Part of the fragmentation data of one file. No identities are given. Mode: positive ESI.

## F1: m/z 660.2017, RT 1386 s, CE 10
mz <- c(637.1843, 619.1762, 655.1942, 660.2001, 637.2397, 548.4191, 551.0420, 298.7196, 96.0494, 507.2517)
intensity <- c(100, 33, 10, 8, 7, 6, 6, 6, 6, 6)

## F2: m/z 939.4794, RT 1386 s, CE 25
mz <- c(507.2269, 489.2169, 461.2217, 563.2179, 549.2385, 525.2403, 605.2288, 447.2060, 577.2324, 443.2103)
intensity <- c(100, 51, 46, 45, 23, 22, 17, 17, 14, 12)

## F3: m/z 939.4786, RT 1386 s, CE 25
mz <- c(507.2277, 489.2168, 563.2178, 461.2216, 549.2380, 525.2393, 605.2275, 443.2109, 447.2065, 214.9864)
intensity <- c(100, 60, 43, 42, 25, 20, 15, 13, 13, 12)

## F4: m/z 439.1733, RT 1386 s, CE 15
mz <- c(439.1735, 178.2265, 415.4483, 336.8870, 288.9219, 102.9786, 271.2896, 219.2771, 406.0480, 167.1820)
intensity <- c(100, 9, 4, 3, 3, 3, 3, 3, 3, 2)

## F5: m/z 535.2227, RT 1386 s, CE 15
mz <- c(535.2222, 507.2273, 489.2156, 178.2278, 260.9919, 279.0023, 279.1966, 525.2410, 266.2638, 227.7655)
intensity <- c(100, 13, 8, 7, 7, 5, 3, 3, 3, 3)

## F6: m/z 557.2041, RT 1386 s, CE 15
mz <- c(557.2037, 96.0590, 424.9784, 401.4005, 100.0760)
intensity <- c(100, 2, 2, 2, 1)

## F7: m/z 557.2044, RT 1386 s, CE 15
mz <- c(557.2039, 544.6470, 340.8717, 111.1002, 141.9978, 347.2526, 257.2258, 228.8382, 105.9902, 294.1880)
intensity <- c(100, 1, 1, 1, 1, 1, 1, 1, 1, 1)

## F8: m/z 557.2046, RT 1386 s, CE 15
mz <- c(557.2036, 178.2280, 474.4165, 395.2079, 456.4507, 181.8603, 521.4971, 241.8177, 433.0893, 67.0273)
intensity <- c(100, 15, 6, 6, 6, 6, 6, 6, 6, 6)

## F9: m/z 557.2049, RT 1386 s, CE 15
mz <- c(557.2042, 350.8937, 436.2509, 55.8915, 512.2591, 335.7744, 473.3880, 244.2730, 134.0142, 516.7120)
intensity <- c(100, 2, 2, 1, 1, 1, 1, 1, 1, 1)

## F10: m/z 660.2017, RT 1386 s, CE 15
mz <- c(637.1851, 619.1735, 660.2020, 591.1808, 655.1976, 609.1889, 594.8870, 205.9204, 320.3173, 59.0491)
intensity <- c(100, 21, 10, 10, 7, 5, 5, 5, 5, 5)

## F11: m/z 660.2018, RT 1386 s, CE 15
mz <- c(637.1856, 619.1758, 591.1799, 660.2049, 154.0571, 72.9021, 189.0978, 565.9671, 297.3488, 238.9053)
intensity <- c(100, 28, 9, 8, 6, 6, 6, 6, 6, 6)

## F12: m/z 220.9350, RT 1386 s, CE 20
mz <- c(90.9769, 198.0244, 89.0597, 156.9695)
intensity <- c(100, 16, 7, 5)

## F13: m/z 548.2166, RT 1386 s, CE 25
mz <- c(461.1841, 525.2007, 507.1909, 176.9697, 188.9691, 373.1681, 206.9799, 204.9644, 403.1777, 548.2174)
intensity <- c(100, 35, 34, 22, 10, 8, 6, 6, 6, 5)

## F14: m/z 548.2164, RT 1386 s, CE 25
mz <- c(461.1840, 525.2007, 548.2173, 176.9695, 178.2281, 373.1674, 188.9696, 479.1957, 502.2098, 403.1791)
intensity <- c(100, 42, 23, 22, 12, 9, 9, 8, 8, 8)

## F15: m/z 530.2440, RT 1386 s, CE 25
mz <- c(507.2277, 186.9918, 403.2166, 489.2181, 214.9869, 530.2427, 232.9973, 447.2059, 461.2214, 429.1945)
intensity <- c(100, 24, 23, 21, 20, 19, 18, 17, 17, 15)

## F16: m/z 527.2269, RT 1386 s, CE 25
mz <- c(527.2257, 80.9480, 349.7722, 232.9293, 481.8190, 227.1382, 297.3131, 417.1723, 57.9471, 411.9509)
intensity <- c(100, 8, 5, 5, 4, 4, 4, 4, 4, 4)

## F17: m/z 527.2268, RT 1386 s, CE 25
mz <- c(527.2263, 463.7782, 214.9184, 232.9289, 355.8604, 473.9374, 524.0975, 210.9973, 362.8883, 206.9290)
intensity <- c(100, 1, 1, 1, 1, 1, 1, 1, 1, 1)

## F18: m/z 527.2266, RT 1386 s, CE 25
mz <- c(527.2260, 80.9480, 413.7036, 340.2102, 75.1039, 96.8871, 198.8861, 90.1170, 191.0996, 380.8517)
intensity <- c(100, 7, 5, 4, 4, 4, 4, 4, 4, 4)

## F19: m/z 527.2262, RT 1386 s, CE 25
mz <- c(527.2259, 105.9125, 488.7299, 133.0858, 366.9568, 505.7231, 133.8264, 206.0920, 366.0298, 289.0381)
intensity <- c(100, 4, 3, 3, 3, 3, 3, 3, 3, 3)

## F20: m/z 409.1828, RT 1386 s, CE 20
mz <- c(409.1826, 80.9478, 386.7985, 107.9666, 278.8939, 340.8626, 383.2180, 385.8018, 220.9346, 355.8322)
intensity <- c(100, 10, 4, 4, 3, 3, 3, 3, 3, 3)

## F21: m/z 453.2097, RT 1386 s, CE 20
mz <- c(453.2106, 430.1396, 251.8988, 448.1483, 148.9274, 430.0077, 255.7839, 366.1346, 382.0257, 141.8632)
intensity <- c(100, 6, 4, 4, 3, 3, 3, 2, 2, 2)

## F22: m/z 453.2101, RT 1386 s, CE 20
mz <- c(453.2106, 430.1375, 366.1366, 448.1478, 298.7771, 304.8949, 343.1222, 85.9846, 351.7672, 168.9165)
intensity <- c(100, 3, 2, 2, 2, 2, 2, 2, 2, 2)

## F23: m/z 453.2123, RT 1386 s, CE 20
mz <- c(453.2105, 430.1386, 282.9057, 448.1498, 101.0401, 67.0608, 274.1111, 205.9469, 407.1305, 245.0706)
intensity <- c(100, 5, 4, 3, 3, 3, 3, 3, 3, 3)

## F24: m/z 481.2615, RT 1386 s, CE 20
mz <- c(481.2626, 350.8936, 301.8759, 417.1223, 90.9767, 220.9342, 434.8664, 80.9480, 89.0597, 181.1117)
intensity <- c(100, 8, 7, 5, 5, 5, 4, 4, 4, 4)

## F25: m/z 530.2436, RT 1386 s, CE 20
mz <- c(507.2271, 489.2158, 525.2383, 530.2407, 447.2054, 232.9971, 461.2218, 214.9867, 429.1967)
intensity <- c(100, 27, 13, 12, 10, 8, 7, 6, 5)

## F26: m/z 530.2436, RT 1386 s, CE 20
mz <- c(507.2271, 489.2172, 525.2373, 447.2055, 530.2439, 232.9976, 461.2212, 214.9862, 186.9915)
intensity <- c(100, 27, 15, 11, 9, 9, 8, 5, 5)

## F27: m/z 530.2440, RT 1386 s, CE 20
mz <- c(507.2275, 489.2162, 525.2402, 447.2064, 232.9969, 214.9864, 530.2411, 186.9919)
intensity <- c(100, 26, 14, 9, 7, 7, 7, 5)

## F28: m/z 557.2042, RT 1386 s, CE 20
mz <- c(557.2039, 529.2096, 240.9639, 282.9734, 305.3809, 497.1899, 492.0259, 465.2939, 249.2527, 254.1031)
intensity <- c(100, 5, 4, 3, 3, 2, 2, 2, 2, 2)

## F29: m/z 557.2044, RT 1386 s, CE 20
mz <- c(557.2042, 240.9634, 529.2078, 282.9738, 178.2291, 236.9693, 539.1956, 144.8552, 318.1335, 119.9703)
intensity <- c(100, 4, 4, 3, 2, 1, 1, 1, 1, 1)

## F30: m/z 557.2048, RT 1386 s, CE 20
mz <- c(557.2043, 529.2095, 240.9635, 230.1987, 84.0527, 80.9479, 321.2956, 516.5995, 283.1300, 349.6834)
intensity <- c(100, 4, 3, 3, 2, 2, 2, 2, 2, 2)

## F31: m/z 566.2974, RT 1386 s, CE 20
mz <- c(207.1019, 251.1283, 339.1812, 73.0284, 566.2975, 311.1871)
intensity <- c(100, 95, 33, 11, 6, 4)

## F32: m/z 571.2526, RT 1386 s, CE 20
mz <- c(571.2527, 507.2278, 525.2366, 520.9895, 255.8662, 251.8980, 247.0612, 386.3706, 207.7842, 355.6770)
intensity <- c(100, 45, 8, 6, 6, 6, 6, 6, 5, 5)

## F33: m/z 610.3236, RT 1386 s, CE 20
mz <- c(251.1284, 295.1546, 339.1813, 355.0703, 207.1022, 73.0285, 355.2121, 383.2078, 311.1857, 610.3251)
intensity <- c(100, 71, 45, 31, 24, 13, 9, 9, 9, 7)

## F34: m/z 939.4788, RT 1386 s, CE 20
mz <- c(507.2276, 563.2165, 489.2169, 605.2283, 549.2385, 665.2485, 525.2380, 577.2346, 535.2231, 561.2380)
intensity <- c(100, 58, 44, 44, 43, 17, 16, 16, 12, 12)

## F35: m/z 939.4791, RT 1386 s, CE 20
mz <- c(507.2272, 563.2168, 549.2371, 489.2169, 605.2272, 525.2374, 665.2480, 461.2234, 535.2228, 575.2173)
intensity <- c(100, 53, 43, 36, 35, 23, 19, 14, 14, 12)

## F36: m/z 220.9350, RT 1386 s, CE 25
mz <- c(90.9768, 198.0243, 179.9996, 89.0598, 138.9593)
intensity <- c(100, 23, 6, 6, 4)

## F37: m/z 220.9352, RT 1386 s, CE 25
mz <- c(90.9769, 198.0248, 161.1321, 89.0597, 156.9691, 138.9584)
intensity <- c(100, 18, 8, 5, 4, 4)

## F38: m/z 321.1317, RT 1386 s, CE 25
mz <- c(321.1326, 277.0965, 233.0702, 256.8449, 274.8557, 275.8539, 257.8429, 189.0437, 207.0546, 303.1423)
intensity <- c(100, 25, 24, 22, 18, 11, 9, 7, 7, 6)

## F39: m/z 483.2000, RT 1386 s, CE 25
mz <- c(483.1999, 80.9480, 338.2805, 404.7434, 294.7885, 207.0671, 155.0075, 62.9208, 374.4623, 65.8879)
intensity <- c(100, 8, 4, 4, 4, 3, 3, 3, 2, 2)

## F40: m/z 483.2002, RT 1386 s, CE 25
mz <- c(483.2001, 250.9393, 80.9480, 340.8434, 401.9444, 148.0607, 391.8607, 286.2995, 407.4694, 473.4661)
intensity <- c(100, 6, 5, 4, 4, 4, 4, 3, 3, 3)

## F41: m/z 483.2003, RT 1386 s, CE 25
mz <- c(483.1998, 80.9479, 272.8759, 446.8335, 189.9624, 421.2591, 96.9222, 406.5007, 343.9694, 138.9800)
intensity <- c(100, 4, 2, 2, 2, 2, 2, 2, 2, 2)

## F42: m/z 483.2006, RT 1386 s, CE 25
mz <- c(483.2000, 80.9480, 90.9768, 418.6751, 301.8759, 283.3513, 155.9907, 87.0403, 443.9198, 470.7185)
intensity <- c(100, 6, 6, 4, 4, 4, 4, 4, 4, 4)

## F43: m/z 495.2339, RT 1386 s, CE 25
mz <- c(495.2336, 178.2276, 80.9480, 206.0819, 90.9767, 232.9287, 438.0191, 218.8269, 448.9153, 451.2918)
intensity <- c(100, 7, 4, 2, 2, 2, 2, 2, 2, 2)

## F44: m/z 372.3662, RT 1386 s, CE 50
mz <- c(93.0368, 75.0263, 84.9598, 80.9481, 116.0528, 194.9110, 102.9702, 89.0597, 212.9218, 229.0360)
intensity <- c(100, 56, 30, 19, 18, 13, 12, 9, 8, 6)

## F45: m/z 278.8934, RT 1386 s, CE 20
mz <- c(80.9481, 149.0236, 229.0362, 211.0255, 233.0701, 255.8806, 90.9766, 81.0700, 207.0540, 251.0802)
intensity <- c(100, 50, 21, 19, 18, 8, 6, 5, 5, 5)

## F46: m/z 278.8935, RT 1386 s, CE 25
mz <- c(80.9480, 149.0235, 229.0361, 233.0697, 211.0254, 255.8796, 90.9767, 95.0855, 57.0699, 237.9091)
intensity <- c(100, 40, 21, 19, 16, 9, 9, 5, 4, 4)

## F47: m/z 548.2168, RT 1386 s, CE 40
mz <- c(176.9697, 461.1843, 373.1679, 188.9696, 148.9748, 347.1524, 311.1319, 204.9648, 309.1157, 329.1424)
intensity <- c(100, 93, 32, 22, 22, 21, 16, 14, 14, 12)

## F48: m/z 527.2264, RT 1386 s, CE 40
mz <- c(527.2258, 206.9290, 232.9283, 278.8546, 161.0811, 523.3016, 350.8722, 227.1103, 494.6049, 160.0908)
intensity <- c(100, 7, 6, 5, 4, 4, 4, 4, 4, 4)

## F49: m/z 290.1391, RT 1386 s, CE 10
mz <- c(290.1389, 168.1021, 267.0589, 266.8732, 284.8840)
intensity <- c(100, 4, 1, 1, 1)

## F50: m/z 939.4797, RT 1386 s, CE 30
mz <- c(507.2275, 461.2216, 489.2168, 443.2108, 563.2172, 232.9969, 214.9866, 525.2384, 447.2057, 484.2376)
intensity <- c(100, 84, 57, 36, 33, 26, 24, 20, 19, 15)

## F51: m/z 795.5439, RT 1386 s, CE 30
mz <- c(795.5431, 89.0554, 133.0818, 71.0812, 87.0397, 264.2653, 73.0240, 85.0969, 247.2023, 291.2286)
intensity <- c(100, 6, 3, 2, 2, 1, 1, 1, 1, 1)

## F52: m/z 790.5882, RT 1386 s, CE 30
mz <- c(59.0447, 117.0869, 57.0291, 115.0712, 175.1291, 99.0762, 89.0555)
intensity <- c(100, 42, 9, 9, 8, 6, 5)

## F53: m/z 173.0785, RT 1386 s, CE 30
mz <- c(173.0785, 90.9033, 149.9404, 122.0193)
intensity <- c(100, 2, 1, 1)

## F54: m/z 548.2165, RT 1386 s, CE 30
mz <- c(461.1837, 176.9697, 403.1788, 188.9691, 373.1687, 80.9480, 525.1991, 204.9640, 486.1464, 531.7323)
intensity <- c(100, 42, 17, 15, 14, 11, 10, 9, 8, 7)

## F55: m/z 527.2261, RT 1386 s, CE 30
mz <- c(527.2260, 80.9480, 232.9283, 224.9394, 120.0846, 100.9597, 165.9699, 360.4112, 458.0870, 80.8673)
intensity <- c(100, 3, 3, 2, 2, 2, 2, 2, 2, 1)

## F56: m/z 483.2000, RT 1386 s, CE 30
mz <- c(483.1996, 80.9478, 250.9392, 368.1863, 82.9450, 58.0227, 337.0598, 62.8988, 265.9091, 56.9969)
intensity <- c(100, 10, 4, 3, 3, 3, 3, 3, 3, 3)

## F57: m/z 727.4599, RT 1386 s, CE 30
mz <- c(727.4595, 89.0567, 184.0707, 133.0830, 121.0618)
intensity <- c(100, 1, 1, 1, 1)

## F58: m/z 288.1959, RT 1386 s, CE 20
mz <- c(288.1961, 90.9769, 220.9348, 237.9085, 247.1695, 265.9035, 106.0863)
intensity <- c(100, 4, 3, 2, 1, 1, 1)

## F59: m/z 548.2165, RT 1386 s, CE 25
mz <- c(461.1841, 525.2002, 507.1899, 176.9696, 373.1682, 188.9697, 403.1786, 204.9645, 548.2167, 479.1949)
intensity <- c(100, 38, 36, 25, 11, 10, 9, 6, 6, 6)

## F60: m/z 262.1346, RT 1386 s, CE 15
mz <- c(262.1346, 256.8826, 238.9460, 238.8721, 90.9767)
intensity <- c(100, 1, 1, 1, 1)

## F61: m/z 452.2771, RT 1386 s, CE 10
mz <- c(452.2769, 451.3033, 451.2664)
intensity <- c(100, 1, 1)

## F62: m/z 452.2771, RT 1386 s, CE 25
mz <- c(452.2769, 89.0586)
intensity <- c(100, 1)

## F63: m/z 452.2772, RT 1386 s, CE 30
mz <- c(452.2769, 377.2451, 89.0588, 142.9376)
intensity <- c(100, 2, 1, 1)

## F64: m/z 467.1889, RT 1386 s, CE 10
mz <- c(467.1886, 466.2985, 467.2991, 467.3719, 467.2634, 467.3353)
intensity <- c(100, 7, 5, 3, 2, 2)

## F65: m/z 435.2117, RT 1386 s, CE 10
mz <- c(435.2119, 321.1435, 317.1953, 322.1471)
intensity <- c(100, 20, 1, 1)

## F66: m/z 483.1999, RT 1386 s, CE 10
mz <- c(483.1995)
intensity <- c(100)

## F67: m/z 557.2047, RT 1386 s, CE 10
mz <- c(557.2043)
intensity <- c(100)

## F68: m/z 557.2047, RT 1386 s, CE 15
mz <- c(557.2042, 178.2260)
intensity <- c(100, 1)

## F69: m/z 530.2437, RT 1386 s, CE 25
mz <- c(507.2273, 447.2060, 489.2169, 461.2224, 214.9865, 232.9969, 186.9917, 525.2380, 170.9966, 429.1951)
intensity <- c(100, 33, 29, 25, 20, 19, 17, 14, 12, 12)

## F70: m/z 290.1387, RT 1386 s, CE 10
mz <- c(290.1387, 168.1018, 248.9596)
intensity <- c(100, 3, 1)

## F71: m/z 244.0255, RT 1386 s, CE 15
mz <- c(221.0093, 244.0252, 177.0195, 200.0355, 202.0388, 208.0135, 198.0198, 225.0548, 159.0090, 202.9988)
intensity <- c(100, 55, 36, 14, 12, 9, 9, 9, 6, 6)

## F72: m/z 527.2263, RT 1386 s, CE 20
mz <- c(527.2260)
intensity <- c(100)

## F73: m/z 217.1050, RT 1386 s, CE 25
mz <- c(217.1049, 152.9389, 175.9549)
intensity <- c(100, 1, 1)

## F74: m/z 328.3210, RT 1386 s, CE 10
mz <- c(328.3210, 283.1752, 245.8798, 263.8906, 287.8874, 286.9647, 264.8729, 286.9074, 133.0856, 263.9077)
intensity <- c(100, 5, 2, 2, 2, 1, 1, 1, 1, 1)

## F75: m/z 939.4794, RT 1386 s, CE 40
mz <- c(461.2218, 186.9918, 158.9969, 232.9973, 443.2109, 214.9867, 190.9868, 419.2116, 507.2269, 170.9971)
intensity <- c(100, 51, 35, 34, 33, 28, 24, 23, 22, 22)

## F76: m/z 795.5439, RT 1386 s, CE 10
mz <- c(795.5431, 133.0819, 177.1085)
intensity <- c(100, 1, 1)

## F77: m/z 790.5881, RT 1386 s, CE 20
mz <- c(117.0869, 59.0448, 175.1291, 233.1713, 115.0713, 291.2135, 101.0920, 57.0292, 99.0763, 133.0819)
intensity <- c(100, 65, 60, 24, 14, 8, 6, 5, 5, 4)

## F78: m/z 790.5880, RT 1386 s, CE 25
mz <- c(59.0448, 117.0869, 175.1291, 115.0713, 57.0292, 233.1713, 99.0763, 133.0819, 89.0555, 101.0920)
intensity <- c(100, 81, 27, 13, 9, 7, 7, 5, 5, 5)

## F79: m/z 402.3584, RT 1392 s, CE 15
mz <- c(402.3580, 283.2634)
intensity <- c(100, 14)

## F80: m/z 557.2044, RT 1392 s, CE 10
mz <- c(557.2036, 452.9119, 496.7568, 260.0335, 211.1308, 392.0620, 322.6656, 483.8557, 242.9033, 136.8735)
intensity <- c(100, 3, 3, 3, 3, 3, 3, 3, 2, 2)

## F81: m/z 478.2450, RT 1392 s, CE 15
mz <- c(207.1021, 251.1286, 478.2448, 295.1541, 298.8781, 347.9711, 73.0286, 203.1873, 437.1415, 337.1193)
intensity <- c(100, 38, 25, 10, 6, 5, 5, 5, 4, 4)

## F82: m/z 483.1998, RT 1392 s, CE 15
mz <- c(483.1996, 80.9480, 477.8181, 70.9607, 278.8133, 344.9546, 448.8849)
intensity <- c(100, 8, 6, 5, 5, 5, 5)

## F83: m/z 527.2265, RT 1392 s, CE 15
mz <- c(527.2254, 241.0992, 484.0813, 331.2608, 515.1690, 317.9251, 300.1120, 370.8370, 313.9160, 279.8348)
intensity <- c(100, 7, 7, 7, 7, 7, 7, 7, 7, 7)

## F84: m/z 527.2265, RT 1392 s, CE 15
mz <- c(527.2263, 178.2261, 381.2150, 304.3514, 478.7839, 485.7801, 260.8802, 504.7931, 454.7478, 449.5479)
intensity <- c(100, 2, 1, 1, 1, 1, 1, 1, 1, 1)

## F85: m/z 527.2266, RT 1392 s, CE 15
mz <- c(527.2260, 354.1576, 104.9785, 370.8213, 348.7906, 271.1476, 110.9453, 184.1256, 131.1765, 466.4984)
intensity <- c(100, 2, 2, 2, 2, 2, 2, 2, 2, 2)

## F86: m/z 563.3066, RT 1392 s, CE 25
mz <- c(293.1479)
intensity <- c(100)

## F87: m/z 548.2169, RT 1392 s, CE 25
mz <- c(461.1845, 525.2003, 507.1887, 176.9696, 188.9696, 403.1772, 479.1956, 282.9053, 433.1858, 350.8938)
intensity <- c(100, 37, 29, 23, 12, 9, 8, 8, 7, 7)

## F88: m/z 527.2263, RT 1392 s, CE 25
mz <- c(527.2259, 80.9479, 232.9280, 65.9204, 154.9710, 404.7789, 164.8290, 511.8548, 140.1081, 327.2089)
intensity <- c(100, 5, 4, 3, 3, 3, 3, 3, 3, 3)

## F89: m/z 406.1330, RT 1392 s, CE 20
mz <- c(214.9292, 365.1417, 342.0907, 360.1027, 383.1528, 383.1176, 237.9453, 378.1121, 341.8016, 232.9278)
intensity <- c(100, 32, 30, 25, 23, 18, 16, 15, 14, 13)

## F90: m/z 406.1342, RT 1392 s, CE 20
mz <- c(214.9296, 378.1128, 360.1023, 342.0906, 237.9457, 232.9398, 383.1180, 116.9622, 383.1544, 401.1296)
intensity <- c(100, 33, 33, 25, 21, 20, 19, 12, 11, 10)

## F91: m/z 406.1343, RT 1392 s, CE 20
mz <- c(214.9297, 360.1022, 342.0916, 378.1122, 383.1182, 237.9460, 365.1078, 116.9623, 196.9193, 341.8022)
intensity <- c(100, 30, 26, 16, 15, 13, 11, 11, 11, 10)

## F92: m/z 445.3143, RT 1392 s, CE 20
mz <- c(445.3144, 232.9287, 214.9181, 364.1102, 178.2259, 310.7502, 359.3795, 106.8897, 329.7547, 213.9325)
intensity <- c(100, 9, 6, 5, 5, 3, 3, 2, 2, 2)

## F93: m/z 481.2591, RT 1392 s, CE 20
mz <- c(481.2618, 301.8757, 80.9478, 458.1726, 350.8933, 178.2263, 282.9054, 89.0596, 90.9766, 417.1227)
intensity <- c(100, 19, 11, 9, 8, 8, 7, 7, 7, 6)

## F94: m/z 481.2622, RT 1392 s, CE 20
mz <- c(481.2625, 311.1269, 282.9052, 80.9479, 350.8935, 220.9347, 301.8752, 90.9766, 290.2545, 434.8621)
intensity <- c(100, 6, 6, 5, 5, 5, 5, 4, 4, 4)

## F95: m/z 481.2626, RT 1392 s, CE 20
mz <- c(481.2617, 301.8757, 282.9052, 178.2288, 417.1225, 434.8655, 350.8930, 90.9767, 319.8868, 80.9479)
intensity <- c(100, 13, 9, 8, 8, 6, 6, 6, 5, 5)

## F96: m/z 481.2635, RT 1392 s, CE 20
mz <- c(481.2629, 350.8929, 301.8766, 268.1369, 235.1307, 313.3150, 268.8653, 435.8625, 301.9996, 440.1346)
intensity <- c(100, 4, 4, 3, 3, 3, 3, 3, 3, 3)

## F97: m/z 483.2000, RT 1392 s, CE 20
mz <- c(483.1999, 80.9480, 203.0176, 448.3719, 374.9717, 455.9514, 144.0602, 85.9958, 271.9542, 249.8743)
intensity <- c(100, 15, 8, 7, 7, 7, 7, 6, 6, 6)

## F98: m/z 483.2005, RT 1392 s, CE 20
mz <- c(483.1994, 80.9480, 381.7455, 211.8229, 256.3003, 460.8260, 246.2136, 95.9409, 121.8584, 347.4203)
intensity <- c(100, 9, 6, 6, 6, 6, 5, 5, 5, 5)

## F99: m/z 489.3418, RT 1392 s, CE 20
mz <- c(489.3405, 178.2247, 321.2938, 260.8400, 278.1499, 343.1381, 82.0609, 303.2152, 324.2233, 420.1771)
intensity <- c(100, 6, 4, 4, 4, 4, 4, 4, 4, 3)

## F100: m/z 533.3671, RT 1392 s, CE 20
mz <- c(533.3671, 178.2272, 133.0861, 450.0215, 488.2722, 389.1355, 231.2236, 194.1441, 462.3701, 230.1693)
intensity <- c(100, 9, 5, 4, 4, 4, 4, 4, 4, 4)

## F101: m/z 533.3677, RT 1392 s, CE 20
mz <- c(533.3670, 168.0914, 419.9997, 203.0371, 114.9811, 353.1859, 89.0602, 115.0142)
intensity <- c(100, 4, 4, 4, 4, 4, 4, 2)

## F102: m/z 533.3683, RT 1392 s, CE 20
mz <- c(533.3672, 89.0599, 503.1919, 222.2652, 183.9206, 177.1120, 281.7889, 202.8306, 531.0441)
intensity <- c(100, 4, 3, 3, 3, 3, 3, 3, 2)

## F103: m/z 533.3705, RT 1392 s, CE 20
mz <- c(533.3670, 178.2280, 403.4232, 473.3090, 63.9903, 368.7418, 161.1884, 329.7203, 324.7570, 334.3497)
intensity <- c(100, 9, 4, 3, 3, 3, 3, 3, 3, 3)

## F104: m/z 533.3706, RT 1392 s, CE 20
mz <- c(533.3674, 178.2294, 133.0863, 291.1824, 419.9456, 365.9732, 483.5023, 316.3396, 103.1307, 328.0067)
intensity <- c(100, 4, 3, 3, 3, 3, 3, 3, 2, 2)

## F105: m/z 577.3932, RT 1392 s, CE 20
mz <- c(577.3931, 178.2275, 133.0860, 53.9419, 77.0329, 460.2705, 507.5947, 144.8814, 89.0599, 393.9710)
intensity <- c(100, 7, 5, 5, 5, 4, 4, 4, 4, 4)

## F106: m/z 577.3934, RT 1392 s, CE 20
mz <- c(577.3934, 89.0599, 133.0863, 355.0709, 288.9237, 55.9154, 459.8364, 295.8567, 84.0885, 326.1288)
intensity <- c(100, 12, 10, 7, 6, 6, 5, 5, 5, 5)

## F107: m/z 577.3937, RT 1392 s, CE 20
mz <- c(577.3932, 89.0598, 133.0863, 177.1127, 186.9845, 496.9559, 247.8640, 165.8156, 310.8239, 63.9718)
intensity <- c(100, 8, 8, 7, 5, 5, 5, 4, 4, 4)

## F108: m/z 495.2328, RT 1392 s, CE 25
mz <- c(495.2328, 184.0729, 104.1065, 473.1896, 109.1004, 95.0849, 71.0848)
intensity <- c(100, 21, 18, 4, 3, 2, 2)

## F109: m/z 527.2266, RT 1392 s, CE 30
mz <- c(527.2260, 232.9283, 206.9288, 277.1049, 147.1645, 208.9251, 200.9455, 91.1250, 194.9746, 80.9572)
intensity <- c(100, 2, 2, 2, 1, 1, 1, 1, 1, 1)

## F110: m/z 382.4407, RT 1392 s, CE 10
mz <- c(382.4407)
intensity <- c(100)

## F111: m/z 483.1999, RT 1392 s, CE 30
mz <- c(483.1996, 80.9479, 82.9450, 232.9280, 310.8163, 358.0480, 355.0438, 189.8961, 387.8441, 292.9529)
intensity <- c(100, 14, 6, 6, 5, 4, 4, 4, 4, 4)

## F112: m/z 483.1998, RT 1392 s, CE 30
mz <- c(483.1998, 80.9480, 214.9178, 306.7294, 233.8847, 232.9287, 314.6696, 276.8315, 268.2173, 252.9706)
intensity <- c(100, 4, 3, 3, 3, 3, 3, 3, 3, 2)

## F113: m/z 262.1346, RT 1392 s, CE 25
mz <- c(262.1346, 84.9600)
intensity <- c(100, 2)

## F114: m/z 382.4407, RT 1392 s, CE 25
mz <- c(382.4407)
intensity <- c(100)

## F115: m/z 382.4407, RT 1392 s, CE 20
mz <- c(382.4407)
intensity <- c(100)

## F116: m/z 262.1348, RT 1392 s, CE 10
mz <- c(262.1347, 256.8826, 238.9463, 220.9348)
intensity <- c(100, 1, 1, 1)

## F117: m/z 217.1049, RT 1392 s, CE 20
mz <- c(217.1048, 173.0136)
intensity <- c(100, 1)

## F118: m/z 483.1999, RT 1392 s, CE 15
mz <- c(483.1996, 301.8745)
intensity <- c(100, 1)

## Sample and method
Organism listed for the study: Homo sapiens
Data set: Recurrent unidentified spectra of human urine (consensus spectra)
